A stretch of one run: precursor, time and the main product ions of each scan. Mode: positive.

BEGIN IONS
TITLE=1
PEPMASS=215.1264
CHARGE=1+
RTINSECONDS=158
120.007 3
123.109 8
133.107 8
141.028 11
153.194 3
155.174 16
157.115 5
165.100 5
169.193 14
171.168 14
173.090 10
183.088 30
195.225 4
197.072 100
198.131 5
END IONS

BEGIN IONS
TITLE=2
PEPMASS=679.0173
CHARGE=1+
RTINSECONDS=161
104.992 11
186.996 48
268.999 100
351.004 1
END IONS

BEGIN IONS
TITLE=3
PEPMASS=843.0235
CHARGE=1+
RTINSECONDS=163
514.963 15
597.042 4
677.080 1
678.982 100
760.991 38
END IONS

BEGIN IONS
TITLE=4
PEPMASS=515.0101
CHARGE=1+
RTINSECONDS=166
104.993 32
186.996 100
269.000 46
END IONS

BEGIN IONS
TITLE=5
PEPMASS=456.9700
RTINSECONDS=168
123.035 2
137.028 2
181.129 3
195.170 4
197.081 3
209.036 3
211.120 3
237.212 2
239.202 2
251.147 3
253.034 6
255.117 3
265.144 2
267.110 6
269.146 3
281.119 1
283.150 2
292.908 100
295.280 1
309.222 2
311.169 2
317.000 1
325.145 9
326.280 2
327.130 6
339.256 2
368.284 2
369.275 6
374.948 67
383.179 4
396.156 2
397.213 6
399.213 3
425.364 2
427.259 2
439.346 6
END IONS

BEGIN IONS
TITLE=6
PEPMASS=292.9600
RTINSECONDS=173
101.060 2
109.065 2
123.042 4
123.081 6
128.954 100
137.096 2
157.814 2
177.093 2
178.148 1
179.069 16
186.912 3
205.083 3
205.123 2
205.157 10
226.256 1
233.117 10
234.919 13
235.095 5
235.132 5
240.083 1
247.134 3
249.108 1
256.207 1
275.129 5
275.164 9
275.201 3
END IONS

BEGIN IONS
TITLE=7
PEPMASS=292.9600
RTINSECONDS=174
101.070 5
115.997 2
123.132 15
129.060 11
151.148 6
153.194 5
155.177 2
159.183 3
163.133 4
167.044 3
175.128 2
179.187 11
181.177 2
183.136 2
187.146 3
193.139 9
195.067 2
201.034 5
203.178 4
205.192 18
207.071 5
217.139 9
221.052 2
233.156 25
235.206 19
237.146 7
239.244 4
247.293 10
249.193 10
251.198 8
257.165 15
258.122 3
261.155 4
265.139 3
275.173 100
276.143 9
END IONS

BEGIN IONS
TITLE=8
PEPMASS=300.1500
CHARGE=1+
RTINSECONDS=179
124.131 3
167.145 3
168.100 3
194.135 3
203.231 13
205.256 4
212.144 7
225.256 4
227.744 4
237.229 3
239.267 4
240.208 3
241.104 7
242.213 6
242.851 3
255.314 4
264.255 10
265.171 7
268.213 4
282.178 49
283.201 100
END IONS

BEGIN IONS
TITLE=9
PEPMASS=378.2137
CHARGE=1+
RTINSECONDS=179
97.065 64
99.044 77
101.060 47
113.060 48
128.954 100
141.093 46
185.927 28
242.247 34
296.964 40
300.133 29
348.076 35
360.115 58
END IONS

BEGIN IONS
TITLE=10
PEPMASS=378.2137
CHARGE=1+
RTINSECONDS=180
95.003 12
97.060 11
111.037 24
113.137 19
115.060 18
123.129 13
131.130 9
137.027 5
140.163 7
141.144 6
143.114 7
152.051 6
155.135 13
156.112 5
157.190 9
210.145 7
231.226 9
241.154 5
248.091 19
266.041 9
291.251 7
292.990 27
295.246 10
297.014 8
300.990 8
315.196 12
319.273 9
320.219 18
334.032 13
337.284 7
341.975 6
343.092 44
346.039 6
360.190 72
361.112 100
362.088 8
END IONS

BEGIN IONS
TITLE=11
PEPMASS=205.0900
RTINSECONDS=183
87.059 4
95.115 11
107.068 5
111.055 2
119.075 6
121.146 9
123.075 14
133.145 5
135.165 8
137.181 3
141.162 10
144.053 3
144.947 41
147.188 19
147.857 2
149.001 100
159.061 31
161.023 19
162.168 15
163.097 61
170.977 3
173.194 8
182.204 6
187.152 95
187.918 7
201.004 8
END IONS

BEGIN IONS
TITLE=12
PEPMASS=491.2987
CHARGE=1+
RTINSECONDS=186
123.120 8
211.207 5
225.113 6
237.168 7
269.205 7
286.182 7
303.209 5
317.040 7
335.105 7
341.234 5
342.050 5
361.244 6
371.247 12
373.141 6
377.113 11
393.158 15
403.245 27
407.008 14
409.030 11
415.238 7
417.302 7
429.204 14
430.433 13
431.224 49
432.058 8
433.210 23
435.145 5
445.401 11
447.148 14
448.247 8
449.379 7
455.221 7
456.157 11
463.080 10
473.204 100
474.239 63
END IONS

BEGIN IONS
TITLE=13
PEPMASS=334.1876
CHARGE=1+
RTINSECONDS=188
95.101 4
97.060 20
99.109 11
101.092 33
109.034 11
111.128 9
113.112 17
115.043 23
123.098 10
125.149 5
131.069 6
137.072 4
139.145 8
141.109 6
149.053 18
155.142 8
157.088 13
167.107 18
169.008 17
171.016 22
173.065 4
187.076 7
204.171 11
241.174 4
243.108 5
246.105 5
249.026 6
256.992 9
267.213 5
274.072 5
275.013 7
277.182 4
299.243 12
315.342 7
316.155 24
317.122 100
END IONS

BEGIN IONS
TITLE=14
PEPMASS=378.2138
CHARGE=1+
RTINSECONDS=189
97.065 84
99.044 100
115.075 43
128.954 43
147.853 40
155.070 61
165.800 31
173.980 33
218.856 34
286.033 31
333.070 36
352.123 36
END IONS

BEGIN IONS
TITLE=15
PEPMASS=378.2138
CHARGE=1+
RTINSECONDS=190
68.999 7
97.076 22
99.125 43
101.117 21
109.124 13
111.134 16
113.035 15
115.116 31
121.089 7
137.074 9
141.109 9
155.160 10
159.066 14
165.131 7
171.083 11
183.095 8
207.243 26
223.172 10
231.095 13
236.938 10
243.064 14
248.129 25
273.071 10
288.273 13
293.085 30
296.928 7
304.158 8
314.664 8
318.108 26
319.113 25
320.370 13
333.893 8
337.110 8
343.178 40
360.219 100
361.201 95
END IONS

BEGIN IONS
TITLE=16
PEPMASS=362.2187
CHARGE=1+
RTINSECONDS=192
97.130 11
99.042 14
111.050 3
113.050 10
115.095 6
123.051 6
125.053 4
129.110 3
141.072 4
157.144 12
166.819 2
169.052 3
181.205 5
215.241 3
219.137 2
232.240 5
245.229 3
250.131 2
275.176 2
285.195 7
288.133 3
291.140 3
301.866 9
303.116 3
304.230 5
304.943 4
309.307 3
311.225 3
316.281 3
317.303 3
318.172 5
318.934 4
321.023 3
327.001 26
344.281 21
345.151 100
END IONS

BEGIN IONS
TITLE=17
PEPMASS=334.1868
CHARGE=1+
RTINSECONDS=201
85.117 4
99.131 16
101.141 34
109.071 20
111.031 11
113.042 23
123.117 9
125.128 8
131.000 7
137.106 3
139.083 6
141.127 8
149.147 14
153.168 5
157.154 14
165.169 3
167.098 18
169.078 16
171.189 22
187.158 3
204.209 9
225.285 3
249.119 4
257.139 9
267.263 4
271.153 6
274.169 5
275.069 6
277.150 3
289.124 4
291.185 4
293.186 3
298.987 16
315.240 5
316.253 22
317.171 100
END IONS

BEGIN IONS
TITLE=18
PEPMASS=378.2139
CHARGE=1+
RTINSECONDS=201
97.065 100
99.044 94
101.060 58
109.065 56
109.100 55
115.075 78
123.080 63
265.847 48
309.256 44
355.135 56
360.220 66
END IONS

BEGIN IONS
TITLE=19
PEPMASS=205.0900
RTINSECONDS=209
95.014 5
105.054 3
111.150 6
123.161 1
137.172 3
143.130 5
145.118 8
146.969 13
149.138 45
159.193 15
161.179 17
162.126 5
176.187 5
177.198 34
187.166 100
188.082 11
END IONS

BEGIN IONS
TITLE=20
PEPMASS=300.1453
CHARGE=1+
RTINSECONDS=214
139.030 3
157.156 2
185.189 2
200.155 3
237.211 3
240.232 9
241.115 4
242.090 5
254.233 7
257.095 2
264.237 9
265.118 2
272.227 2
282.105 25
283.149 100
END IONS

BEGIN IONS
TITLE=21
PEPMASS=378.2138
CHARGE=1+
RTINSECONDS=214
97.065 64
99.044 100
101.060 66
111.081 33
123.082 51
159.961 36
191.012 31
191.080 32
198.067 36
288.054 30
360.220 55
END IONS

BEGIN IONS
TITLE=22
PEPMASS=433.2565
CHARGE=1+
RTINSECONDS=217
111.089 7
123.136 7
141.074 16
189.041 7
213.134 9
227.203 9
255.245 9
275.271 20
285.143 10
287.209 7
289.220 19
303.335 8
307.174 7
313.194 10
315.266 7
319.192 13
321.063 32
322.917 18
325.255 7
329.189 12
335.107 7
337.925 7
345.116 17
351.032 10
359.056 7
371.167 9
373.132 34
374.147 8
375.071 28
387.325 8
389.114 14
392.160 8
397.329 17
401.396 8
415.248 100
416.310 96
END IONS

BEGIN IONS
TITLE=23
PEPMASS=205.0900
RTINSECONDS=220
109.088 13
119.138 2
125.139 5
145.158 10
147.007 18
149.143 62
159.096 22
163.159 47
165.159 7
171.134 1
177.181 47
187.177 100
187.866 4
END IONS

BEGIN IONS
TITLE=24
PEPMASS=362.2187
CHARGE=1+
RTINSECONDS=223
95.098 5
99.044 16
101.124 7
111.069 5
113.060 12
123.092 11
125.113 3
141.172 4
157.120 10
171.181 4
181.120 4
183.174 4
185.231 3
189.100 5
201.164 3
227.189 3
232.180 5
263.264 4
265.220 3
277.106 6
281.069 3
285.174 7
299.238 5
301.343 3
302.149 13
303.135 5
304.853 6
316.384 3
317.344 3
318.379 4
319.212 4
327.197 28
343.372 3
344.241 28
345.150 100
362.224 32
END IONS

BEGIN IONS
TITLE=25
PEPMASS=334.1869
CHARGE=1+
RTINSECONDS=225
80.992 7
97.031 50
98.990 23
101.073 44
109.022 23
111.104 21
113.100 28
115.021 29
123.081 19
125.135 6
131.092 12
139.119 8
141.188 15
149.069 27
155.114 14
157.115 14
164.911 7
167.144 28
169.101 36
171.032 47
181.123 7
183.130 7
187.044 10
204.172 10
241.173 5
249.133 7
257.178 11
267.154 11
271.235 14
274.131 9
275.092 8
277.017 6
293.016 6
299.096 22
316.291 45
317.222 100
END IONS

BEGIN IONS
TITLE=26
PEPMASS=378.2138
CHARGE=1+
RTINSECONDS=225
96.912 36
97.065 85
99.044 100
101.059 51
109.065 48
111.081 37
113.060 43
115.076 48
117.835 31
131.071 30
152.070 31
360.117 55
360.219 35
END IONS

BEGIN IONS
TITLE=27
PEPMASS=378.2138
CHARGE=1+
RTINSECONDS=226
101.102 17
109.099 9
111.122 22
113.100 20
115.124 22
123.135 17
140.996 27
153.174 5
156.031 6
157.128 10
159.198 7
171.164 6
179.162 6
220.108 6
227.125 5
248.121 13
256.196 6
264.284 5
280.167 5
290.014 11
293.136 7
301.141 8
315.172 12
318.053 24
318.980 11
320.070 21
322.154 5
333.801 8
337.035 35
338.187 5
342.281 11
343.114 26
346.255 6
355.283 11
360.274 100
361.236 82
END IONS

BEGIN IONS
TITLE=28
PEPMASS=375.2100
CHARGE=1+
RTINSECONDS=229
123.121 11
137.166 7
169.118 6
191.062 10
199.144 5
205.115 5
207.128 5
243.233 5
244.088 5
247.208 5
255.302 6
261.258 10
263.212 6
271.172 5
275.067 6
277.047 14
283.158 5
285.753 7
287.177 11
290.915 13
293.059 7
297.148 5
298.274 7
299.174 10
301.143 5
303.228 9
315.061 33
317.276 8
319.161 46
321.217 6
329.401 9
330.936 17
332.987 6
340.141 11
357.222 100
358.222 51
END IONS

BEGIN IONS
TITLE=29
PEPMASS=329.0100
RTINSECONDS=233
99.077 2
137.149 1
174.990 11
177.068 6
183.184 2
197.082 2
251.004 51
252.987 100
255.220 4
268.318 1
269.229 2
271.232 2
283.112 3
287.147 1
311.304 9
312.259 1
END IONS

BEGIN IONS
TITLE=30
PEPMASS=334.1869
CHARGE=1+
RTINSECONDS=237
79.110 9
95.123 7
97.057 48
99.087 19
101.036 31
109.040 22
111.088 16
113.065 25
115.133 22
123.141 23
125.090 8
127.098 9
131.121 6
141.038 18
149.069 33
153.122 6
155.070 5
157.073 15
159.033 5
167.129 25
169.059 25
171.118 40
204.072 12
229.164 6
243.180 5
257.135 12
259.136 6
271.107 8
273.152 6
274.140 17
276.234 6
289.146 5
298.217 9
299.135 22
316.036 39
317.063 100
END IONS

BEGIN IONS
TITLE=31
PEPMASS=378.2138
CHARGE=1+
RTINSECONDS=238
97.066 47
99.045 62
113.060 52
123.081 51
139.863 34
170.798 31
197.237 38
258.930 40
262.051 38
355.127 100
360.114 33
360.214 29
360.254 37
373.137 57
END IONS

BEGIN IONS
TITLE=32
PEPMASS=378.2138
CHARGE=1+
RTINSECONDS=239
97.123 19
99.073 28
101.104 17
111.051 15
113.151 22
123.126 13
141.088 12
142.068 11
143.076 7
153.070 8
155.069 14
157.044 21
171.153 7
178.824 9
195.130 13
234.116 6
248.220 19
278.132 15
280.215 7
292.900 9
297.193 8
302.179 6
304.260 10
315.304 10
317.150 9
318.125 26
319.103 13
320.037 11
333.083 13
333.997 11
337.242 84
343.264 34
351.168 7
355.115 41
360.147 78
361.137 100
END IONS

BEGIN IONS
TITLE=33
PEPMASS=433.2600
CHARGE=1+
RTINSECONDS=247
113.114 6
123.081 5
127.154 11
137.024 8
141.064 12
189.169 6
211.127 10
227.244 6
273.201 8
275.195 12
289.172 22
301.332 6
303.201 16
313.256 9
317.157 8
320.911 30
322.898 27
325.235 7
345.095 15
347.925 6
348.994 8
359.144 9
371.229 8
373.118 34
374.190 7
375.172 21
387.332 6
389.331 16
392.181 21
397.186 20
398.265 19
401.266 5
410.121 7
415.277 100
416.342 85
425.018 7
END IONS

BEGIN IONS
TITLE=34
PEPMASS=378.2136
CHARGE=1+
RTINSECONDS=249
97.065 100
99.044 83
100.101 33
113.060 56
115.076 37
123.081 53
131.070 43
141.092 41
142.101 45
190.084 30
268.857 32
323.056 37
337.114 57
349.365 46
354.360 32
355.131 50
360.114 49
360.216 41
END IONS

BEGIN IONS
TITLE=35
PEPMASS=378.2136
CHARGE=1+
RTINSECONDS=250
95.006 6
99.035 33
101.058 11
109.138 9
113.144 19
115.041 19
123.155 9
125.106 7
137.072 6
141.057 16
142.155 6
155.156 6
157.100 12
182.888 4
191.092 4
219.193 4
231.149 12
248.160 8
266.058 4
290.216 5
297.236 7
315.231 4
318.232 10
319.088 7
319.945 4
333.105 4
334.187 7
335.089 9
337.151 22
342.315 7
343.135 22
348.281 5
360.155 73
361.225 64
369.027 4
378.213 100
END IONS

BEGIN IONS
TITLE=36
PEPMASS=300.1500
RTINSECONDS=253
142.141 3
162.185 3
168.192 3
170.152 3
183.179 3
200.160 3
212.023 6
224.885 3
236.252 4
237.166 7
240.166 7
241.084 16
242.116 4
254.256 10
255.133 5
256.034 3
258.026 3
264.331 5
265.179 4
266.256 2
272.285 4
282.164 47
283.146 100
END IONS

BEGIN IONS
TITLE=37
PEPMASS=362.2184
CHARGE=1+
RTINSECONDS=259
99.091 9
101.125 4
113.097 10
115.138 5
127.119 4
139.137 3
141.097 4
157.147 10
169.192 5
171.106 3
181.212 3
187.219 2
191.111 32
193.076 2
195.131 3
205.078 2
215.181 4
222.220 2
232.181 5
275.254 3
277.178 2
285.194 3
288.162 2
299.112 3
302.104 9
303.148 7
304.136 5
305.085 4
313.294 2
317.343 2
318.184 2
320.268 2
326.287 3
327.241 13
344.418 21
345.165 100
END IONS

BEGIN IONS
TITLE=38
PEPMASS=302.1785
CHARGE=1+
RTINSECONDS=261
97.133 2
99.045 1
138.181 1
145.033 2
158.054 100
225.178 2
227.065 3
267.187 2
284.079 3
285.135 23
END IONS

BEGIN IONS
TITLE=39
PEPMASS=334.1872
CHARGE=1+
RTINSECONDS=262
97.111 40
99.079 21
109.132 20
111.128 11
113.099 19
115.135 30
123.147 10
125.076 9
127.099 6
131.071 13
137.136 5
139.069 9
141.062 9
148.961 26
153.131 4
155.172 11
157.115 13
167.170 20
169.069 31
171.205 39
172.982 5
183.118 5
187.226 6
204.199 11
225.150 5
229.128 5
247.042 5
257.096 6
267.138 7
271.189 11
274.298 7
289.074 4
298.170 7
299.269 12
316.336 23
317.146 100
END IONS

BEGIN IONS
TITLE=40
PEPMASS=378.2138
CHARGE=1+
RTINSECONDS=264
97.065 72
99.044 100
99.933 25
111.044 34
113.059 33
115.075 48
123.081 50
141.091 45
157.086 26
298.919 29
355.127 50
END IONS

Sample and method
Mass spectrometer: LTQ Velos ETD
This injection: method: lipidomics LC-MS/MS positive mode; run type: blank
Title: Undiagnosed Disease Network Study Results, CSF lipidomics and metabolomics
